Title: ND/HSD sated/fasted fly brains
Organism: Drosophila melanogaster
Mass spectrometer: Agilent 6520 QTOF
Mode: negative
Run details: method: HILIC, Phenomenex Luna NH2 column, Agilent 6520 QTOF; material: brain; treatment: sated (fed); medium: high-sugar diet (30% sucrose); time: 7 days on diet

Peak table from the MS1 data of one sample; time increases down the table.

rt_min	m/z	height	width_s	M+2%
2.16	653.578	1.0e3	9	-
2.16	315.272	9.2e2	22	-
2.16	786.544	7.9e2	10	-
2.16	386.247	7.9e2	11	-
2.16	856.571	7.7e2	19	-
2.16	509.476	7.0e2	19	-
2.18	424.330	2.2e3	34	-
2.18	277.225	2.1e3	12	-
2.18	711.305	1.7e3	17	-
2.18	613.543	1.4e3	26	-
2.18	256.236	1.3e3	33	-
2.18	806.571	1.1e3	29	-
2.18	631.547	1.1e3	12	-
2.18	380.224	9.3e2	16	-
2.18	833.593	8.9e2	25	-
2.18	704.468	8.3e2	15	-
2.18	682.633	8.0e2	12	-
2.18	582.347	7.7e2	15	-
2.18	331.225	7.7e2	23	-
2.18	360.202	7.0e2	6	-
2.20	324.233	1.4e3	21	-
2.20	363.233	1.1e3	7	-
2.20	546.457	1.0e3	34	-
2.20	365.234	1.0e3	20	-
2.20	724.503	9.4e2	24	-
2.20	828.584	8.8e2	16	-
2.21	393.218	2.4e3	20	-
2.21	219.175	2.4e3	30	-
2.21	277.222	2.4e3	33	-
2.21	370.259	2.0e3	45	-
2.21	391.253	1.8e3	11	-
2.21	170.119	1.6e3	17	-
2.21	577.566	1.5e3	24	-
2.21	334.236	1.2e3	17	-
2.21	338.327	1.2e3	10	-
2.21	378.224	1.1e3	16	-
2.21	858.586	8.9e2	17	-
2.21	669.456	8.1e2	16	-
2.23	290.212	2.5e3	31	-
2.23	330.222	2.4e3	27	-
2.23	391.201	2.3e3	18	-
2.23	379.221	1.5e3	28	-
2.23	173.959	1.3e3	7	-
2.23	328.253	1.2e3	15	-
2.23	395.218	1.2e3	13	-
2.23	316.247	1.1e3	33	-
2.23	616.515	9.5e2	23	-
2.23	224.030	8.6e2	15	-
2.23	375.291	7.3e2	13	-
2.25	389.266	1.9e3	21	-
2.25	199.163	1.8e3	18	-
2.25	324.228	1.5e3	11	-
2.25	355.167	1.4e3	34	-
2.25	334.234	1.4e3	14	-
2.25	409.210	1.1e3	37	-
2.25	386.254	9.7e2	14	-
2.25	149.008	9.5e2	20	-
2.25	578.344	9.2e2	15	-
2.25	192.902	8.3e2	25	-
2.25	215.139	8.1e2	24	-
2.25	201.125	7.5e2	20	-
2.26	123.012	2.2e3	22	-
2.26	308.223	1.7e3	35	-
2.28	206.162	2.6e3	31	-
2.28	342.249	1.6e3	8	-
2.28	302.281	1.5e3	24	-
2.28	247.046	1.0e3	19	-
2.28	247.168	8.0e2	12	-
2.28	303.203	7.7e2	20	-
2.28	306.208	7.1e2	19	-
2.30	293.230	2.4e3	30	-
2.30	417.322	8.9e2	12	-
2.30	225.171	8.2e2	9	-
2.30	567.540	6.8e2	10	-
2.31	309.298	9.9e2	26	-
2.31	299.258	8.2e2	12	-
2.33	445.198	2.3e3	42	-
2.33	132.936	1.3e3	20	-
2.33	253.035	1.1e3	8	-
2.35	134.974	8.4e2	9	-
2.35	422.159	7.9e2	14	-
2.36	120.039	8.5e2	17	-
2.40	673.468	7.6e2	5	-
2.41	421.156	2.3e3	35	-
2.41	350.241	2.3e3	29	-
2.41	346.218	1.6e3	18	-
2.41	262.071	1.3e3	27	-
2.41	1034.991	1.1e3	16	-
2.41	380.219	1.0e3	13	-
2.41	1031.981	8.8e2	26	-
2.41	386.816	6.9e2	13	-
2.43	129.092	1.1e3	16	-
2.43	149.006	1.1e3	9	-
2.43	352.240	1.0e3	12	-
2.43	366.231	1.0e3	8	-
2.43	112.985	6.9e2	18	-
2.45	186.973	2.7e3	31	-
2.45	143.107	2.4e3	39	-
2.45	393.213	2.3e3	13	-
2.45	178.086	2.1e3	24	-
2.45	146.024	2.0e3	14	-
2.45	232.924	1.9e3	10	-
2.45	364.223	1.6e3	31	-
2.45	362.210	1.3e3	25	-
2.45	313.258	1.1e3	6	-
2.45	227.109	1.0e3	9	-
2.45	537.505	9.0e2	8	-
2.45	1042.039	8.6e2	22	-
2.45	807.994	6.9e2	19	-
2.46	173.956	1.8e3	22	-
2.46	225.163	1.1e3	12	-
2.46	395.210	1.0e3	12	-
2.46	299.027	9.2e2	8	-
2.46	168.963	9.2e2	39	-
2.48	212.073	1.5e3	15	-
2.48	337.213	1.2e3	39	-
2.48	375.207	8.3e2	7	-
2.48	336.896	8.0e2	14	-
2.50	374.230	1.3e3	10	-
2.50	715.505	8.7e2	16	-
2.50	349.230	7.8e2	7	-
2.50	379.213	7.4e2	8	-
2.51	171.137	1.8e3	48	-
2.51	328.249	1.7e3	14	-
2.51	727.993	1.4e3	18	-
2.53	155.946	1.7e3	13	-
2.53	212.075	1.4e3	28	-
2.53	292.888	1.1e3	6	-
2.53	337.125	1.0e3	8	-
2.53	409.308	1.0e3	6	-
2.53	208.071	9.4e2	10	-
2.53	181.133	7.3e2	13	-
2.55	174.954	1.3e3	50	-
2.55	211.133	1.2e3	11	-
2.55	727.548	1.1e3	5	-
2.55	120.040	1.0e3	16	-
2.55	159.083	9.4e2	11	-
2.55	940.002	9.3e2	11	-
2.55	855.981	8.5e2	19	-
2.55	706.991	7.7e2	10	-
2.56	482.327	1.9e3	9	-
2.56	115.076	1.6e3	34	-
2.56	121.030	1.3e3	11	-
2.56	161.030	1.1e3	14	-
2.58	179.072	1.5e3	8	-
2.58	496.344	8.7e2	7	-
2.58	331.234	6.9e2	7	-
2.60	319.152	7.1e2	18	-
2.61	1002.922	2.1e3	29	-
2.61	697.481	2.0e3	8	-
2.61	699.495	1.9e3	6	-
2.61	830.593	1.3e3	5	68
2.61	671.463	1.2e3	8	-
2.61	691.975	1.2e3	35	-
2.61	278.173	1.1e3	7	-
2.61	768.540	1.0e3	7	-
2.61	1010.024	1.0e3	17	-
2.61	1016.989	9.2e2	25	-
2.61	758.560	8.2e2	6	-
2.61	994.034	8.0e2	14	-
2.61	673.478	7.9e2	13	-
2.61	866.004	7.3e2	15	-
2.63	838.556	2.1e3	5	-
2.63	764.532	2.1e3	6	83
2.63	429.333	1.9e3	5	-
2.63	165.977	1.9e3	6	-
2.63	812.543	1.5e3	8	-
2.63	762.527	1.5e3	6	-
2.63	136.016	1.3e3	11	-
2.63	388.268	1.1e3	15	-
2.63	317.218	9.9e2	10	-
2.63	183.148	9.7e2	8	-
2.63	802.560	9.7e2	9	-
2.63	828.569	9.2e2	6	-
2.63	92.026	7.4e2	9	-
2.63	854.558	7.4e2	10	-
2.63	695.463	7.3e2	12	-
2.63	457.361	7.3e2	5	-
2.63	700.508	7.2e2	16	-
2.65	230.093	1.6e3	15	-
2.65	102.055	1.1e3	6	-
2.65	489.298	9.3e2	9	-
2.65	852.542	8.0e2	9	-
2.66	455.218	9.3e2	6	-
2.66	488.310	7.5e2	23	-
2.66	459.250	7.4e2	7	-
2.68	478.291	2.2e3	6	-
2.68	576.329	2.2e3	7	-
2.68	614.312	2.1e3	6	-
2.68	504.307	2.0e3	6	-
2.68	616.324	1.8e3	6	-
2.68	530.295	1.6e3	6	-
2.68	204.124	1.6e3	17	-
2.68	451.328	1.4e3	19	-
2.68	506.322	1.4e3	7	-
2.68	511.350	8.6e2	11	-
2.68	399.252	7.9e2	8	-
2.68	150.002	7.9e2	4	-
2.68	494.319	7.0e2	7	-
2.70	528.288	2.5e3	5	-
2.70	409.233	2.0e3	8	-
2.70	588.296	1.8e3	7	-
2.70	590.312	1.3e3	6	-
2.70	292.225	8.9e2	7	-
2.70	600.387	8.9e2	6	-
2.70	199.165	8.7e2	5	-
2.70	193.067	8.5e2	14	-
2.70	460.256	8.2e2	4	-
2.70	457.231	8.2e2	6	-
2.70	280.413	8.1e2	9	-
2.70	429.201	6.9e2	6	-
2.71	373.116	1.9e3	7	-
2.71	526.314	1.6e3	6	-
2.71	194.081	9.9e2	9	-
2.73	349.068	2.0e3	7	-
2.73	351.068	8.8e2	4	-
2.73	346.177	7.4e2	4	-
2.76	337.122	1.7e3	5	-
2.76	718.540	6.9e2	8	-
2.78	651.601	1.3e3	9	-
2.78	784.498	7.3e2	10	-
2.80	695.311	2.6e3	6	-
2.83	810.537	1.2e3	9	-
2.83	210.913	9.2e2	14	-
2.83	828.522	7.2e2	11	-
2.83	786.518	7.0e2	11	-
2.85	769.554	2.4e3	9	-
2.85	466.330	7.1e2	5	-
2.88	824.513	1.4e3	9	84
2.90	676.524	1.4e3	8	-
2.90	674.509	1.4e3	8	-
2.90	822.500	8.2e2	12	-
2.91	798.503	1.6e3	7	68
2.91	797.510	1.5e3	11	-
2.91	684.460	1.0e3	7	-
2.91	796.484	7.4e2	11	-
2.95	706.993	8.4e2	13	-
2.96	254.906	7.4e2	14	-
3.00	695.311	2.2e3	15	-
3.00	235.183	1.3e3	6	-
3.00	176.982	9.9e2	27	-
3.00	623.572	9.2e2	14	-
3.01	176.049	9.6e2	11	-
3.01	282.273	9.0e2	18	-
3.01	624.570	8.7e2	5	-
3.01	1010.566	7.4e2	8	-
3.05	212.076	9.9e2	25	-
3.05	193.058	9.0e2	17	-
3.06	278.248	1.9e3	26	-
3.06	151.045	8.6e2	12	-
3.08	709.524	1.8e3	11	-
3.08	968.996	7.8e2	36	-
3.10	192.066	1.1e3	20	-
3.10	270.880	1.0e3	27	-
3.10	609.387	8.7e2	8	-
3.11	235.181	1.3e3	40	-
3.11	134.047	1.2e3	25	-
3.13	270.879	9.5e2	40	-
3.15	697.465	8.8e2	6	-
3.15	212.071	7.6e2	8	-
3.16	681.495	1.8e3	21	-
3.16	210.913	1.2e3	24	-
3.16	132.936	1.1e3	16	-
3.16	581.348	9.5e2	9	-
3.16	663.532	8.8e2	15	-
3.16	491.337	8.8e2	7	-
3.20	556.337	1.7e3	12	-
3.21	336.898	9.5e2	62	-
3.23	477.326	1.4e3	11	-
3.23	151.052	7.8e2	9	-
3.23	705.549	7.3e2	11	-
3.26	598.921	1.4e3	10	-
3.26	527.305	1.2e3	11	-
3.26	709.527	9.2e2	6	-
3.26	192.903	8.1e2	30	-
3.26	193.061	7.3e2	7	-
3.26	176.930	7.0e2	28	-
3.30	603.450	1.5e3	11	-
3.30	243.063	1.5e3	16	-
3.30	677.521	1.2e3	13	-
3.30	138.939	7.8e2	31	-
3.31	585.328	1.5e3	13	-
3.31	281.034	1.2e3	24	-
3.31	363.244	1.1e3	12	-
3.33	494.362	1.6e3	11	-
3.33	596.333	1.5e3	10	-
3.33	176.048	1.2e3	12	-
3.33	285.044	8.8e2	30	-
3.33	564.538	8.4e2	4	-
3.33	675.507	8.1e2	14	-
3.33	569.335	6.8e2	12	-
3.33	601.320	6.8e2	14	-
3.35	611.489	1.3e3	12	-
3.35	349.246	1.3e3	17	-
3.35	709.541	8.4e2	7	-
3.35	192.904	7.3e2	13	-
3.36	713.498	1.4e3	46	-
3.36	649.494	1.0e3	10	-
3.38	793.657	1.0e3	14	-
3.38	627.554	7.2e2	27	-
3.38	794.650	6.9e2	6	-
3.40	697.487	1.2e3	22	-
3.41	653.464	2.1e3	19	-
3.41	506.328	1.7e3	11	-
3.41	194.938	1.6e3	44	-
3.41	816.569	8.0e2	14	-
3.41	508.334	7.7e2	12	-
3.41	192.065	7.6e2	17	-
3.43	765.623	2.5e3	18	-
3.45	789.600	7.6e2	9	-
3.45	803.586	7.4e2	9	-
3.45	538.260	6.9e2	15	-
3.46	669.460	2.5e3	10	-
3.46	784.548	2.3e3	14	-
3.46	751.605	1.1e3	15	-
3.46	465.336	1.0e3	12	-
3.46	208.932	7.1e2	23	-
3.48	600.517	8.9e2	25	-
3.48	489.282	7.1e2	16	-
3.50	798.526	2.4e3	14	-
3.50	801.560	1.9e3	10	-
3.50	888.969	9.3e2	14	-
3.50	468.332	8.1e2	6	-
3.51	232.921	1.6e3	27	-
3.51	763.605	1.4e3	8	-
3.51	516.249	1.3e3	14	-
3.51	789.613	9.5e2	5	-
3.51	578.256	9.0e2	11	-
3.51	560.290	8.5e2	9	-
3.51	151.054	7.7e2	10	-
3.53	796.512	1.4e3	16	-
3.53	773.551	1.4e3	12	-
3.53	751.596	1.1e3	10	-
3.53	666.059	1.0e3	10	-
3.53	816.575	8.4e2	20	-
3.53	957.592	7.4e2	11	-
3.55	739.524	2.3e3	10	-
3.55	796.521	1.4e3	7	-
3.55	723.574	1.3e3	16	-
3.55	983.998	9.2e2	20	-
3.56	709.559	2.3e3	15	-
3.56	779.613	1.2e3	13	-
3.56	955.581	9.1e2	9	-
3.56	514.237	9.0e2	12	-
3.56	621.576	8.9e2	19	-
3.56	558.277	8.7e2	12	-
3.56	459.289	7.4e2	8	-
3.56	613.395	7.0e2	11	-
3.56	192.070	6.8e2	11	-
3.58	576.244	9.1e2	15	-
3.58	780.601	7.5e2	18	-
3.58	438.298	7.4e2	8	-
3.58	842.574	7.1e2	27	-
3.58	858.614	6.9e2	16	-
3.60	767.521	1.8e3	13	-
3.60	813.583	1.7e3	18	35
3.60	771.549	8.9e2	10	-
3.60	901.636	8.5e2	11	-
3.60	552.229	8.3e2	18	-
3.60	929.566	8.1e2	9	-
3.61	695.537	1.7e3	16	-
3.61	745.548	1.5e3	14	-
3.61	499.272	8.3e2	10	-
3.63	715.515	2.5e3	15	-
3.63	755.545	1.6e3	17	-
3.63	196.037	1.3e3	21	-
3.63	857.613	1.2e3	16	-
3.63	277.217	1.0e3	14	-
3.63	181.073	9.5e2	19	-
3.63	151.059	9.5e2	14	-
3.63	550.219	7.9e2	14	-
3.63	818.571	7.4e2	57	-
3.65	217.031	2.2e3	20	-
3.65	545.469	2.2e3	11	-
3.65	756.573	1.1e3	20	-
3.65	696.534	8.1e2	13	-
3.65	496.246	7.3e2	18	-
3.65	488.217	7.1e2	10	-
3.66	253.217	2.7e3	14	-
3.66	962.942	1.4e3	14	-
3.66	844.589	8.2e2	16	-
3.66	532.255	8.1e2	12	-
3.66	156.944	8.0e2	15	-
3.66	392.113	7.7e2	21	-
3.68	711.517	1.7e3	18	-
3.68	585.364	1.5e3	17	-
3.68	820.394	9.0e2	13	-
3.68	323.214	8.9e2	4	-
3.68	697.502	8.2e2	13	-
3.70	472.244	2.4e3	12	-
3.70	541.339	1.5e3	17	-
3.70	653.303	1.2e3	7	-
3.70	629.394	1.1e3	14	-
3.70	586.359	7.5e2	7	-
3.71	497.313	2.0e3	16	-
3.71	473.276	1.3e3	15	-
3.71	843.593	1.1e3	18	-
3.71	718.526	8.9e2	25	-
3.73	667.496	2.7e3	16	-
3.73	756.562	8.9e2	9	-
